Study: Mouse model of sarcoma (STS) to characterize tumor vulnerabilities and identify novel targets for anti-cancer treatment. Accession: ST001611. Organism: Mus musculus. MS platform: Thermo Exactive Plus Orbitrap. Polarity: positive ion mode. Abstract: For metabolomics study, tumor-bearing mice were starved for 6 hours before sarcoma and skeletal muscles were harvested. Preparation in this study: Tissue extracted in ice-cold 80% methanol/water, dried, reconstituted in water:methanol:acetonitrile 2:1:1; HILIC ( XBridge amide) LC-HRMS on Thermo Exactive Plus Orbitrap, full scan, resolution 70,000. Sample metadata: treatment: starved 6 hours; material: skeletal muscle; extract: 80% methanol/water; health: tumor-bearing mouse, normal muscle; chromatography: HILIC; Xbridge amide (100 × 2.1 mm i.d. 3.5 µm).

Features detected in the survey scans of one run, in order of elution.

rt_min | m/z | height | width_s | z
1.58 | 836.544 | 3.3e5 | 9 | 1
1.58 | 860.544 | 1.9e5 | 10 | 1
1.58 | 819.518 | 7.5e4 | 9 | 1
1.58 | 864.575 | 7.1e4 | 10 | 1
1.58 | 888.575 | 6.7e4 | 10 | 1
1.58 | 843.517 | 4.0e4 | 12 | 1
1.58 | 801.507 | 3.7e4 | 9 | 1
1.58 | 849.507 | 3.1e4 | 9 | 1
1.58 | 810.529 | 2.4e4 | 9 | 1
1.58 | 841.499 | 2.3e4 | 9 | 1
1.58 | 312.221 | 2.1e4 | 9 | -
1.61 | 387.290 | 1.3e5 | 13 | 1
1.61 | 812.545 | 1.2e5 | 11 | 1
1.61 | 788.544 | 1.1e5 | 12 | 1
1.61 | 795.517 | 4.1e4 | 12 | 1
1.61 | 156.042 | 3.5e4 | 21 | -
1.61 | 771.517 | 3.5e4 | 8 | 1
1.63 | 838.558 | 1.8e5 | 12 | 1
1.63 | 372.294 | 1.1e5 | 8 | 1
1.63 | 466.176 | 1.0e5 | 8 | 1
1.63 | 449.149 | 5.3e4 | 8 | -
1.63 | 821.533 | 4.2e4 | 11 | -
1.63 | 336.090 | 3.7e4 | 8 | -
1.63 | 284.973 | 3.6e4 | 18 | -
1.63 | 344.262 | 2.7e4 | 6 | -
1.63 | 186.996 | 2.6e4 | 18 | -
1.63 | 816.575 | 2.3e4 | 8 | -
1.63 | 803.522 | 2.1e4 | 8 | -
1.66 | 451.165 | 6.4e4 | 7 | -
1.66 | 814.559 | 6.2e4 | 12 | 1
1.66 | 136.940 | 2.9e4 | 18 | -
1.66 | 157.084 | 2.8e4 | 18 | -
1.68 | 346.274 | 1.9e5 | 13 | 1
1.68 | 327.233 | 1.2e5 | 8 | -
1.68 | 121.966 | 6.4e4 | 9 | -
1.68 | 140.068 | 5.2e4 | 10 | -
1.68 | 123.965 | 2.5e4 | 7 | -
1.68 | 380.117 | 2.1e4 | 5 | -
1.70 | 297.243 | 1.9e5 | 10 | -
1.70 | 144.982 | 1.8e5 | 16 | -
1.70 | 319.226 | 1.8e5 | 7 | -
1.70 | 303.232 | 1.7e5 | 6 | -
1.70 | 321.241 | 1.5e5 | 5 | -
1.70 | 344.316 | 1.4e5 | 5 | -
1.70 | 317.209 | 1.2e5 | 5 | -
1.70 | 316.285 | 1.2e5 | 6 | -
1.70 | 146.981 | 9.2e4 | 15 | -
1.70 | 329.248 | 6.7e4 | 7 | -
1.70 | 239.165 | 5.6e4 | 5 | -
1.70 | 253.253 | 5.0e4 | 5 | -
1.70 | 343.226 | 3.4e4 | 5 | -
1.70 | 111.067 | 2.3e4 | 20 | -
1.72 | 259.191 | 3.6e5 | 6 | -
1.72 | 557.288 | 3.2e5 | 6 | 1
1.72 | 281.173 | 2.7e5 | 5 | -
1.72 | 281.248 | 2.5e5 | 7 | 1
1.72 | 101.060 | 1.7e5 | 7 | -
1.72 | 246.153 | 1.7e5 | 5 | -
1.72 | 271.227 | 1.5e5 | 6 | -
1.72 | 272.222 | 1.4e5 | 6 | -
1.72 | 315.196 | 1.2e5 | 5 | -
1.72 | 293.211 | 1.1e5 | 11 | -
1.72 | 790.559 | 1.1e5 | 13 | 1
1.72 | 574.314 | 1.0e5 | 6 | -
1.72 | 283.264 | 9.7e4 | 6 | -
1.72 | 253.217 | 9.1e4 | 6 | -
1.72 | 389.306 | 8.2e4 | 12 | -
1.72 | 422.179 | 6.9e4 | 5 | -
1.72 | 363.290 | 5.9e4 | 12 | -
1.72 | 305.247 | 5.0e4 | 5 | -
1.72 | 302.918 | 4.2e4 | 5 | -
1.72 | 323.258 | 2.7e4 | 5 | -
1.74 | 398.242 | 3.2e5 | 11 | 1
1.74 | 129.055 | 2.2e5 | 7 | -
1.74 | 512.244 | 2.1e5 | 8 | 1
1.74 | 375.215 | 1.9e5 | 28 | -
1.74 | 394.147 | 1.8e5 | 8 | -
1.74 | 330.949 | 1.4e5 | 9 | -
1.74 | 111.044 | 1.3e5 | 11 | -
1.74 | 533.288 | 1.3e5 | 5 | -
1.74 | 359.241 | 1.2e5 | 28 | -
1.74 | 539.278 | 1.2e5 | 7 | -
1.74 | 751.512 | 1.1e5 | 7 | 1
1.74 | 534.286 | 1.1e5 | 8 | -
1.74 | 83.049 | 1.0e5 | 9 | -
1.74 | 429.240 | 9.6e4 | 28 | -
1.74 | 628.184 | 9.4e4 | 7 | -
1.74 | 331.957 | 9.1e4 | 7 | -
1.74 | 330.116 | 8.6e4 | 8 | -
1.74 | 250.119 | 8.5e4 | 7 | -
1.74 | 205.086 | 7.9e4 | 11 | -
1.74 | 329.006 | 6.9e4 | 24 | -
1.74 | 446.217 | 6.7e4 | 8 | -
1.74 | 301.218 | 5.5e4 | 9 | -
1.74 | 103.956 | 5.2e4 | 9 | -
1.74 | 291.195 | 5.1e4 | 9 | -
1.74 | 241.180 | 5.0e4 | 5 | -
1.74 | 391.304 | 4.3e4 | 11 | -
1.74 | 413.267 | 4.2e4 | 23 | -
1.74 | 386.197 | 4.2e4 | 6 | -
